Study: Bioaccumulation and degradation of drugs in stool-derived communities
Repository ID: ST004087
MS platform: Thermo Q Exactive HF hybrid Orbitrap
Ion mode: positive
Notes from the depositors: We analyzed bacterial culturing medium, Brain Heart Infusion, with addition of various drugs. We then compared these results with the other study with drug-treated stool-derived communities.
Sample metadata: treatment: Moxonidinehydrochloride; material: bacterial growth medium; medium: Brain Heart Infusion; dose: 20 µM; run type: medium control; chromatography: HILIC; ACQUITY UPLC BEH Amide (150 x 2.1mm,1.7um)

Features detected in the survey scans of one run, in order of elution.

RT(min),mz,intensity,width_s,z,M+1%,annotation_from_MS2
0.34,144.982,2.4e8,1,1,4,
0.34,214.090,1.1e8,2,1,10,
0.34,113.964,3.0e7,2,1,2,
0.34,103.956,1.9e7,1,-,-,
0.34,121.966,1.6e7,1,-,-,
0.34,111.092,1.3e7,1,-,-,
0.34,97.969,1.3e7,1,1,2,
0.34,114.092,8.4e6,1,1,5,
0.34,105.954,8.3e6,1,-,-,
0.34,123.965,7.1e6,1,-,-,
0.34,139.963,6.0e6,2,1,3,
0.34,113.108,5.8e6,1,-,-,
0.34,287.889,3.2e7,2,1,7,
0.34,159.969,2.2e7,2,-,-,
0.34,305.899,1.4e7,2,1,7,
0.35,182.985,1.2e8,7,1,5,
0.35,328.916,2.5e7,3,1,9,
0.35,163.133,1.1e7,13,1,9,
0.35,97.969,8.1e6,2,1,3,
0.35,180.990,7.9e6,7,1,7,
0.35,186.981,7.1e6,6,1,5,
0.35,139.988,5.8e6,6,1,6,
0.38,198.185,8.2e6,118,-,-,
0.40,459.241,6.3e6,2,1,27,
0.40,138.995,1.2e7,7,1,4,
0.40,431.209,7.4e6,2,1,25,
0.40,211.087,5.0e6,2,1,14,C13H11N2O+
0.40,531.134,4.9e6,2,1,27,
0.41,137.107,1.9e7,2,-,-,C8H13N2+
0.41,199.113,1.3e7,2,-,-,
0.41,362.290,9.9e6,2,1,20,
0.41,390.322,9.0e6,2,1,23,
0.41,327.253,6.0e6,2,-,-,
0.42,432.238,3.0e7,2,1,27,
0.42,415.212,1.3e7,2,1,26,
0.42,109.076,8.5e7,2,1,6,C6H9N2+
0.42,121.068,2.0e7,1,1,8,C5H13OS+
0.42,123.092,1.8e7,2,1,7,C7H11N2+
0.43,211.144,1.4e8,2,1,11,
0.43,141.959,3.4e7,2,-,-,
0.43,110.020,3.2e7,2,-,-,
0.43,328.916,2.4e7,2,1,11,
0.43,287.889,1.6e7,2,1,6,
0.43,352.096,1.6e7,2,1,15,
0.43,102.128,1.2e7,2,1,4,C6H16N+
0.43,111.092,7.7e6,2,1,6,
0.43,265.097,7.5e6,2,1,18,
0.43,154.990,7.3e6,6,-,-,
0.43,84.081,7.3e6,1,-,-,
0.43,167.118,7.3e6,2,1,10,
0.43,180.102,6.9e6,2,1,13,
0.44,245.129,8.2e7,2,1,15,
0.44,197.129,5.1e7,3,1,10,
0.44,345.053,8.3e6,3,1,20,
0.44,60.045,7.2e6,7,-,-,
0.44,305.900,5.7e6,2,1,10,
0.44,105.037,1.3e7,4,1,5,
0.44,284.140,6.5e6,2,-,-,
0.45,229.101,2.7e7,3,1,11,C10H17N2O2S+
0.45,152.071,1.0e7,7,1,10,C8H10NO2+
0.45,156.102,8.1e6,6,1,9,C8H14NO2+
0.45,144.048,7.8e6,5,1,6,
0.45,153.102,1.3e7,6,1,8,C8H13N2O+
0.45,165.102,1.1e7,3,1,8,C9H13N2O+
0.45,338.080,5.6e6,6,1,17,
0.45,114.092,4.9e6,6,1,8,
0.45,329.025,4.7e6,4,1,13,
0.46,110.060,1.5e7,7,-,-,C6H8NO+
0.47,142.086,1.1e7,7,1,7,
0.48,96.045,6.3e6,6,1,6,
0.49,196.170,1.8e7,118,-,-,C12H22NO+
0.49,102.128,4.7e6,2,-,-,C6H16N+
0.50,93.037,1.0e7,1,-,-,
0.50,125.071,5.6e6,8,1,7,C6H9N2O+
0.51,141.959,1.3e7,3,-,-,
0.51,241.155,1.2e7,4,1,12,C12H21N2O3+
0.51,132.102,9.3e6,23,1,7,
0.52,110.020,1.1e7,5,-,-,
0.52,202.144,7.7e6,2,1,12,C10H20NO3+
0.52,79.022,8.1e6,11,-,-,
0.53,139.087,3.4e7,5,1,7,C7H11N2O+
0.53,93.037,2.8e7,2,1,3,
0.53,195.113,1.3e7,4,1,10,C10H15N2O2+
0.53,227.139,7.5e6,4,1,13,C11H19N2O3+
0.53,181.097,5.3e6,4,1,11,C9H13N2O2+
0.54,86.060,2.4e7,2,1,4,
0.54,430.201,1.2e7,2,1,20,C19H32N3O6S+
0.54,114.055,7.8e6,4,1,6,
0.55,81.017,1.6e7,1,-,-,
0.55,118.087,7.0e6,34,-,-,
0.55,80.025,6.3e6,1,-,-,
0.55,384.213,4.6e6,2,1,22,C18H30N3O6+
0.55,100.076,1.1e8,4,1,5,
0.55,219.973,5.7e7,2,1,4,
0.55,178.946,2.1e7,3,-,-,
0.55,261.124,9.2e6,2,1,17,cyclo(tyrosyl-prolyl); C14H16N2O3 [M+H]+
0.55,80.021,6.4e6,2,-,-,
0.55,361.048,5.2e6,2,1,22,
0.55,128.514,4.7e6,2,-,-,
0.56,287.197,4.7e6,3,-,-,
0.56,252.123,4.6e6,3,-,-,
0.57,126.494,5.2e6,2,-,-,
0.57,157.035,6.2e8,1,-,-,C4H13O2S2+
0.57,159.031,5.5e7,1,-,-,
0.58,256.960,7.8e7,6,1,5,
0.58,110.060,2.9e7,5,-,-,C6H8NO+
0.58,144.988,2.7e7,5,-,-,
0.58,178.090,4.9e6,3,-,-,
0.59,79.022,5.1e9,2,1,3,
0.59,63.998,2.9e7,3,-,-,
0.60,79.022,5.4e9,3,1,3,
0.60,80.021,5.1e7,5,-,-,
0.60,123.055,3.4e7,1,-,-,Nicotinamide; C6H6N2O [M+H]+
0.60,61.011,2.2e7,8,-,-,
0.60,246.031,5.8e6,4,-,-,
0.60,157.035,8.7e8,5,1,4,C4H13O2S2+
0.61,158.035,1.5e7,5,-,-,
0.62,254.965,5.1e6,6,-,-,
0.62,101.003,4.9e6,4,-,-,
0.62,63.998,2.7e7,5,-,-,
0.63,79.022,5.3e9,2,1,3,
0.64,123.055,9.6e7,3,1,7,Nicotinamide; C6H6N2O [M+H]+
0.65,81.018,2.7e8,3,-,-,
0.65,183.113,6.7e6,7,1,14,C9H15N2O2+
0.65,110.060,3.1e7,2,1,8,C6H8NO+
0.65,120.048,1.2e7,9,-,-,
0.66,79.022,5.0e9,4,-,-,
0.67,273.950,5.9e6,4,-,-,
0.68,261.123,2.4e7,4,1,14,cyclo(tyrosyl-prolyl); C14H16N2O3 [M+H]+
0.69,80.021,2.6e7,3,-,-,
0.69,199.108,8.1e6,3,-,-,
0.69,169.097,7.6e6,6,1,12,C8H13N2O2+
0.69,218.139,5.5e6,5,-,-,C10H20NO4+
0.69,79.026,7.2e6,2,-,-,
0.69,167.082,5.5e6,3,1,10,C8H11N2O2+
0.69,227.139,4.7e6,6,-,-,
0.70,126.055,8.9e6,5,-,-,C6H8NO2+
0.71,236.963,4.7e6,5,-,-,
0.72,86.060,3.2e7,2,1,4,
0.72,155.082,6.6e6,4,1,7,
0.73,146.081,2.6e7,2,1,5,C6H12NO3+
0.73,79.022,1.2e9,3,1,2,
0.73,102.128,6.6e6,7,-,-,C6H16N+
0.74,80.021,9.7e6,3,-,-,
0.75,193.170,8.5e6,6,1,12,C12H21N2+
0.76,79.009,5.0e6,4,-,-,
0.77,169.076,4.6e6,4,-,-,
0.78,98.060,6.7e6,4,1,7,
0.78,182.129,5.8e6,8,1,14,C9H16N3O+
0.79,179.154,1.3e7,6,1,13,
0.79,314.208,1.0e7,7,1,17,C15H28N3O4+
0.80,110.020,4.8e6,3,-,-,
0.81,182.985,2.9e7,16,1,4,
0.81,140.071,1.1e7,7,1,8,C7H10NO2+
0.81,165.139,2.4e7,5,1,11,C10H17N2+
0.81,102.128,1.0e7,8,1,8,C6H16N+
0.81,213.139,8.2e6,6,1,16,C14H17N2+
0.81,141.959,7.2e6,17,-,-,
0.81,185.097,4.7e6,4,1,9,
0.82,191.154,8.7e6,4,1,11,C12H19N2+
0.84,293.113,6.8e6,4,-,-,
0.85,199.123,1.1e7,6,1,13,C13H15N2+
0.85,157.097,6.2e6,5,1,7,C7H13N2O2+
0.87,185.092,7.9e6,5,1,8,
0.87,298.097,9.2e7,6,1,10,5'-methylthioadenosine; C11H15N5O3S [M+H]+
0.87,250.116,6.7e6,4,-,-,
0.89,228.134,5.8e7,6,1,10,C10H18N3O3+
0.89,151.123,3.4e7,6,1,10,C9H15N2+
0.89,211.108,1.3e7,6,1,10,C10H15N2O3+
0.90,88.113,5.2e6,18,-,-,
0.90,213.124,6.3e6,10,1,11,C10H17N2O3+
0.91,81.018,9.1e6,2,-,-,
0.92,185.107,1.0e7,6,1,12,C12H13N2+
0.93,262.119,5.9e6,7,1,19,C13H16N3O3+
0.94,243.134,1.1e7,5,1,11,C11H19N2O4+
0.94,61.040,5.0e6,2,-,-,
0.96,186.076,6.6e6,7,-,-,C8H12NO4+
0.96,183.092,5.3e6,5,-,-,
0.98,220.118,6.0e7,4,1,10,C9H18NO5+
0.98,242.100,5.7e6,4,-,-,
0.98,102.128,8.9e6,3,-,-,C6H16N+
1.00,225.124,1.4e7,9,-,-,C11H17N2O3+
1.00,124.040,1.1e7,2,-,-,C6H6NO2+
1.00,242.150,7.3e7,9,1,9,
1.01,199.108,3.8e7,7,1,9,C9H15N2O3+
1.01,411.261,2.1e7,9,1,22,C20H35N4O5+
1.01,264.132,1.3e7,7,1,13,
1.02,185.092,1.4e7,6,1,7,
1.02,276.135,7.3e6,8,-,-,C14H18N3O3+
1.02,132.102,1.8e7,8,1,7,C6H14NO2+
1.02,175.108,1.4e7,5,1,7,
1.05,86.097,5.2e6,11,-,-,
1.06,124.040,3.6e7,5,1,6,C6H6NO2+
1.06,214.119,1.3e7,6,1,11,C9H16N3O3+
1.06,81.017,4.6e6,3,-,-,
1.07,102.128,1.1e7,5,-,-,C6H16N+
1.08,330.203,1.2e7,10,1,18,C15H28N3O5+
1.08,427.255,9.2e6,8,-,-,C20H35N4O6+
1.08,140.082,8.7e6,6,1,7,C6H10N3O+
1.08,246.091,5.3e6,6,-,-,C9H16N3O3S+
1.08,215.139,5.3e6,8,1,11,
1.09,227.103,4.1e7,4,1,11,
1.09,209.092,8.8e6,8,1,10,C10H13N2O3+
1.09,150.078,7.0e6,6,1,7,
1.10,102.128,8.4e6,2,-,-,C6H16N+
1.11,195.149,5.1e6,10,-,-,C11H19N2O+
1.12,238.130,7.8e6,9,1,10,
1.14,212.103,6.1e7,7,1,9,C9H14N3O3+
1.14,195.077,2.2e7,7,1,11,C9H11N2O3+
1.14,170.081,1.8e7,8,-,-,C8H12NO3+
1.14,178.134,9.0e6,7,1,11,C10H16N3+
1.16,171.076,5.4e6,4,1,9,
1.16,226.119,1.5e7,8,1,14,C10H16N3O3+
1.17,60.519,1.1e7,4,-,-,
1.18,184.108,8.6e6,9,-,-,C8H14N3O2+
1.19,245.095,5.5e7,8,1,11,C10H17N2O3S+
1.19,181.097,7.1e6,8,1,11,C9H13N2O2+
1.20,137.107,4.2e7,8,1,8,C8H13N2+
1.20,60.520,1.5e7,5,-,-,
1.20,242.011,5.5e6,9,-,-,
1.20,282.120,5.6e6,7,1,15,
1.22,242.080,1.6e9,9,1,10,
1.22,243.077,2.3e7,8,-,-,
1.22,60.520,1.7e7,5,-,-,
1.22,149.107,9.5e6,6,1,11,C9H13N2+
1.22,245.074,7.9e6,8,-,-,
1.22,88.112,7.1e6,17,1,7,C5H14N+
1.22,61.019,5.7e6,8,-,-,
1.23,60.520,1.3e7,3,-,-,
1.25,276.134,4.3e7,8,1,15,C14H18N3O3+
1.25,228.134,7.4e6,9,1,11,C10H18N3O3+
1.25,259.108,4.7e6,8,-,-,
1.26,86.060,5.1e6,2,-,-,C4H8NO+
1.29,86.060,1.0e7,3,1,4,C4H8NO+
1.30,147.076,9.0e6,5,1,6,
1.31,206.102,1.7e7,6,1,8,
1.31,183.113,8.0e6,11,-,-,
1.31,132.102,7.3e6,30,-,-,C6H14NO2+
1.31,342.202,5.2e6,12,1,17,C16H28N3O5+
1.33,123.092,2.5e7,4,-,-,C7H11N2+
1.36,167.118,5.1e6,8,1,9,C9H15N2O+
1.37,123.092,2.9e7,4,1,7,C7H11N2+
1.37,124.087,1.0e7,39,-,-,C6H10N3+
1.38,252.109,4.8e6,7,-,-,C10H14N5O3+
1.40,227.103,2.3e7,5,1,11,
1.40,158.081,1.6e7,4,-,-,C7H12NO3+
1.40,135.092,7.9e6,7,1,8,
1.40,118.086,6.2e6,23,1,7,
1.41,427.255,6.5e6,9,-,-,C20H35N4O6+
1.43,158.081,2.7e7,2,-,-,C7H12NO3+
1.43,234.085,5.8e6,7,1,9,C9H13N3NaO3+
1.45,158.081,3.0e7,2,-,-,C7H12NO3+
1.47,124.087,1.0e7,4,-,-,C6H10N3+
1.47,212.103,6.4e7,8,1,10,C9H14N3O3+
1.48,195.077,4.7e6,8,-,-,C9H11N2O3+
1.52,88.112,1.2e7,7,-,-,C5H14N+
1.53,124.087,1.1e7,4,-,-,C6H10N3+
1.55,245.096,3.2e7,8,1,10,C10H17N2O3S+
1.55,184.064,3.2e7,7,1,5,C5H14NO4S+
1.55,124.087,1.1e7,2,1,6,C6H10N3+
1.56,88.112,1.3e7,5,1,6,C5H14N+
1.56,105.070,1.1e7,2,-,-,C8H9+
1.58,79.022,4.1e7,2,-,-,
1.58,226.119,1.3e7,7,1,10,C10H16N3O3+
1.60,109.076,1.8e7,14,1,7,C6H9N2+
1.60,105.070,1.6e7,3,-,-,C8H9+
1.63,136.062,4.0e8,5,1,5,C5H6N5+
1.63,328.187,1.1e7,5,1,16,C15H26N3O5+
1.63,378.188,1.0e7,4,-,-,
1.64,137.059,6.9e6,5,1,6,
1.65,243.134,6.4e7,5,1,11,
1.65,105.070,3.0e7,3,1,8,C8H9+
1.65,122.097,2.2e7,6,1,9,
1.65,137.065,2.0e7,3,1,2,
1.65,485.261,8.3e6,3,1,25,
1.65,194.165,6.9e6,6,1,12,C11H20N3+
1.65,153.102,6.6e6,7,1,9,C8H13N2O+
1.66,186.087,5.2e6,4,-,-,C7H12N3O3+
1.68,219.080,1.4e7,4,-,-,C8H15N2O3S+
1.68,272.100,1.2e7,3,1,11,
1.70,137.046,2.0e8,4,1,5,
1.70,206.102,1.1e7,5,1,9,C8H16NO5+
1.71,79.022,4.5e7,12,-,-,
1.71,404.143,3.1e7,2,1,17,
1.71,164.082,3.1e7,4,1,9,C8H10N3O+
1.71,124.087,1.1e7,3,-,-,C6H10N3+
1.72,268.104,5.0e8,5,1,10,
1.72,102.128,1.6e7,9,-,-,C6H16N+
1.72,200.103,1.1e7,4,1,7,C8H14N3O3+
1.72,183.076,5.9e6,4,1,11,
1.72,67.025,5.8e6,5,-,-,
1.72,250.105,1.3e7,2,1,9,
1.72,95.061,8.6e6,2,-,-,
1.74,269.101,5.5e6,5,-,-,
1.74,223.144,5.1e6,4,1,15,C12H19N2O2+
1.74,129.102,1.1e7,2,-,-,C6H13N2O+
1.75,95.061,1.6e7,3,1,5,
1.75,228.122,5.7e6,4,-,-,
1.75,381.163,5.4e6,4,1,16,
1.76,114.066,1.3e9,3,1,4,
1.76,227.125,3.0e8,4,1,9,C8H15N6O2+
1.76,115.063,1.3e7,4,1,7,
1.76,99.092,6.0e6,4,1,6,C5H11N2+
1.76,86.097,8.7e6,2,1,8,C5H12N+
1.76,117.085,7.0e6,4,-,-,
1.76,60.045,6.0e6,21,-,-,
1.77,129.102,1.2e7,2,1,7,C6H13N2O+
1.77,84.081,1.0e7,3,-,-,C5H10N+
1.77,172.119,6.3e6,4,-,-,C6H14N5O+
1.78,105.111,4.8e7,1,-,-,
1.80,214.090,4.5e7,39,1,11,
1.80,102.128,1.5e7,5,-,-,C6H16N+
1.80,167.093,8.6e6,4,-,-,C7H11N4O+
1.80,84.081,1.0e7,6,1,6,C5H10N+
1.81,113.164,1.6e7,4,1,6,
1.81,105.104,9.4e6,4,-,-,
1.81,104.107,2.4e9,4,1,6,C5H14NO [M]+
1.85,105.111,5.9e7,2,-,-,
1.85,104.104,1.0e7,2,-,-,
1.85,139.087,5.3e6,4,-,-,C7H11N2O+
1.86,88.112,9.8e6,13,-,-,
1.86,409.245,6.5e6,3,1,24,C20H33N4O5+
1.87,79.022,2.6e7,9,1,3,
1.87,140.082,8.9e6,3,1,7,
1.87,211.119,7.3e6,3,1,9,C9H15N4O2+
1.87,156.077,4.7e6,3,1,8,C6H10N3O2+
1.88,194.165,1.9e7,4,1,11,C11H20N3+
1.88,124.087,1.4e7,11,1,7,C6H10N3+
1.88,602.265,6.2e6,7,1,32,C29H40N5O7S+
1.88,153.102,4.6e6,11,1,8,C8H13N2O+
1.90,166.072,1.5e7,2,1,6,
1.90,154.072,1.5e7,3,1,5,C5H7N5O [M+H]+
1.90,277.118,1.2e7,4,1,14,
1.90,358.270,8.2e6,4,1,18,
1.90,88.076,5.7e6,3,1,4,
1.90,340.187,5.0e6,6,1,19,
1.91,85.133,2.3e7,1,1,4,
1.91,292.129,1.1e7,3,1,15,C14H18N3O4+
1.91,314.171,7.2e6,4,1,13,C14H24N3O5+
1.91,156.113,5.7e6,2,1,8,C7H14N3O+
1.92,124.087,1.2e7,5,-,-,C6H10N3+
1.93,279.170,1.9e7,3,1,15,
1.94,229.118,8.0e7,4,1,10,C10H17N2O4+
1.94,457.230,1.5e7,3,1,23,C20H33N4O8+
1.94,174.113,9.0e6,3,1,8,C8H16NO3+
1.94,121.065,8.5e6,3,1,8,C8H9O+
1.96,316.129,1.7e7,3,-,-,
1.96,74.072,1.5e7,1,1,5,
1.96,376.223,1.4e7,6,1,21,
1.97,102.128,5.5e6,2,-,-,C6H16N+
1.97,255.170,1.3e7,3,1,13,C13H23N2O3+
1.97,183.113,1.2e7,2,1,9,
1.97,209.129,9.4e6,3,1,11,C11H17N2O2+
1.97,126.066,5.8e6,2,1,6,
1.98,194.165,1.5e7,3,1,11,C11H20N3+
1.98,90.092,4.7e6,2,1,5,
1.99,130.098,2.6e8,2,1,0,C5H12N3O+
1.99,251.150,2.5e8,2,1,12,
1.99,112.087,2.6e7,2,1,5,
1.99,70.066,2.2e7,2,1,4,
1.99,131.101,1.4e7,2,-,-,
1.99,344.255,1.1e7,5,1,21,
1.99,289.155,8.0e6,2,1,17,C16H21N2O3+
1.99,211.144,7.3e6,4,1,11,C11H19N2O2+
2.00,79.022,2.4e7,6,-,-,
2.01,127.123,1.7e7,2,1,7,C7H15N2+
2.01,496.277,5.2e7,2,1,24,C23H38N5O7+
2.01,237.123,6.0e6,2,1,13,C12H17N2O3+
2.01,102.128,4.8e6,4,-,-,C6H16N+
2.02,308.172,1.9e7,2,1,16,
2.02,139.087,5.1e6,3,1,8,C7H11N2O+
2.03,112.051,5.0e7,2,1,4,
2.03,74.061,1.6e7,1,-,-,
2.03,342.239,1.1e7,7,1,18,diprotin A; C17H31N3O4 [M+H]+
2.03,180.150,7.7e6,3,1,9,C10H18N3+
2.03,356.229,6.2e6,2,1,17,
2.03,245.186,1.4e8,3,1,13,C12H25N2O3+
2.04,473.276,2.7e7,3,1,28,C25H37N4O5+
2.04,79.022,2.1e7,3,-,-,
2.05,74.061,3.1e7,3,1,3,
2.05,889.482,1.3e7,5,1,51,
2.05,317.134,8.4e6,7,1,15,C13H21N2O7+
2.06,285.135,2.3e7,2,1,16,
2.06,265.155,7.4e6,3,1,15,
2.06,318.218,6.1e6,2,1,17,
2.06,237.135,7.5e6,2,1,11,C11H17N4O2+
2.08,79.022,2.1e7,3,-,-,
2.08,269.107,1.5e7,2,1,12,C11H17N4O2S+
2.08,308.172,1.3e7,2,1,15,
2.08,242.114,6.0e6,2,1,12,C10H16N3O4+
2.08,636.339,4.9e6,3,1,38,C34H46N5O7+
2.09,330.239,8.1e6,3,1,18,
2.10,279.170,2.6e7,2,1,16,
2.10,261.090,1.5e7,3,1,11,C10H17N2O4S+
2.10,318.181,5.7e6,2,1,17,
2.10,427.292,1.9e7,3,1,23,C21H39N4O5+
2.10,505.302,1.0e7,2,1,31,
2.10,263.142,6.1e6,3,1,10,C11H23N2O3S+
2.10,241.155,4.6e6,2,1,13,C12H21N2O3+
2.11,661.403,6.0e6,2,1,37,C32H53N8O7+
